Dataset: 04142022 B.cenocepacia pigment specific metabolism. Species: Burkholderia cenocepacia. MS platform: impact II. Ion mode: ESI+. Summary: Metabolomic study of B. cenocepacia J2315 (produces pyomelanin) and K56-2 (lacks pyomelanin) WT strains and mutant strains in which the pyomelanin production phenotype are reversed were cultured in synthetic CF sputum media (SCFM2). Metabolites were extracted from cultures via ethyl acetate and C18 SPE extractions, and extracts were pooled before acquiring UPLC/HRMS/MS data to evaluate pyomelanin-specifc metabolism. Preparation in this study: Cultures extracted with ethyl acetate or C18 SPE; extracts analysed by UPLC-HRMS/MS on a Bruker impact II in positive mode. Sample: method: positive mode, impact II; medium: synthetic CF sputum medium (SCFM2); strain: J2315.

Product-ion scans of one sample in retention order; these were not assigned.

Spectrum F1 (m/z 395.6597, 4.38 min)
70.064	7
72.079	10
84.079	8
85.074	5
86.058	21
86.095	8
113.071	13
120.081	7
131.080	5
386.656	6
387.155	10
395.660	100

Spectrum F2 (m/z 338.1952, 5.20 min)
81.043	7
123.065	58
187.097	12
215.092	23
216.100	15
231.087	31
259.082	10
295.019	12
297.017	8
308.999	8
323.014	100
324.017	17
325.012	56
338.196	22

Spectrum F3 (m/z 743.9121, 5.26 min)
84.081	5
129.101	34
578.307	10
578.809	7
743.913	100

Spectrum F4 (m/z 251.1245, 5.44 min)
202.049	5
251.125	100

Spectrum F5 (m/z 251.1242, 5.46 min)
202.049	4
251.125	100

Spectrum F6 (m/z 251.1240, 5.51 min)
120.043	4
202.050	6
251.125	100

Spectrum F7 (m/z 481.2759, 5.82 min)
251.125	100
252.128	15
253.140	29

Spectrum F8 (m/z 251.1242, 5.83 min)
120.043	1
174.053	2
202.049	4
251.125	100

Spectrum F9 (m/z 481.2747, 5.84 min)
251.124	100
252.128	15
253.140	33

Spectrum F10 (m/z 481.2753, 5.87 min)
251.125	100
252.128	15
253.140	58

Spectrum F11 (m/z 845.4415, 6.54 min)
72.080	9
86.095	25
187.069	17
187.107	9
189.121	6
215.101	6
300.155	13
601.309	15
601.807	13
845.439	100

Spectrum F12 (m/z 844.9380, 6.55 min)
72.080	9
86.095	24
187.070	16
189.123	8
215.102	6
300.155	11
601.305	13
601.809	10
844.940	100

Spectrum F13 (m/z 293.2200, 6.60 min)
123.066	5
150.114	9
177.137	5
275.113	4
275.211	7
291.146	15
293.222	100

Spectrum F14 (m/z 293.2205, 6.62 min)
150.114	10
177.137	5
261.098	5
275.211	9
291.147	18
293.222	100

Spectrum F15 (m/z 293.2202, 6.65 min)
150.114	7
261.099	4
275.210	7
291.149	17
293.222	100

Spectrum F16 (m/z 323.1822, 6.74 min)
321.165	13
323.183	100

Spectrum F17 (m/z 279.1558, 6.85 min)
149.023	15
261.146	5
277.140	19
279.156	100

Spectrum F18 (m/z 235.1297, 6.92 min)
151.032	5
235.130	100

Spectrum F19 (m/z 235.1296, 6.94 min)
151.032	6
233.110	4
235.130	100

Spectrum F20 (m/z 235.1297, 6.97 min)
151.031	5
233.109	3
235.130	100

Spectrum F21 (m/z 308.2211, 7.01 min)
122.060	7
123.066	4
136.076	8
178.123	3
179.130	14
180.136	3
192.138	5
262.217	15
290.212	61
291.215	12
308.222	100

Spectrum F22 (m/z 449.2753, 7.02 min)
136.061	5
137.045	100
138.046	7
235.130	45
236.133	7
449.275	33

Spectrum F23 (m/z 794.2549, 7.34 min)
184.053	81
185.057	8
212.048	16
241.075	97
242.079	11
269.071	13
271.108	100
272.111	17
299.103	14
439.141	13
496.161	11
539.171	7
567.165	32
794.257	45

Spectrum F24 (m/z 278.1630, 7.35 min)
81.068	44
149.022	100

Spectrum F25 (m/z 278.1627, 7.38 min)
107.084	29
149.022	100

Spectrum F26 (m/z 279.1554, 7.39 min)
95.085	1
149.023	2
235.167	1
277.140	1
279.156	100

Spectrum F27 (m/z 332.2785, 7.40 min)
81.069	8
88.075	11
95.084	11
102.090	4
106.085	9
109.100	5
120.066	6
123.118	5
279.232	8
314.270	15
332.280	100

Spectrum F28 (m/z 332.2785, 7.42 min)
81.069	7
88.074	17
95.084	8
102.090	5
106.085	11
109.102	5
270.243	4
279.233	8
314.268	14
332.279	100

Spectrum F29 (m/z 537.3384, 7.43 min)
279.156	100
280.160	18
281.172	22

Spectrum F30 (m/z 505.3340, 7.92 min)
281.173	11
314.150	5
505.335	100
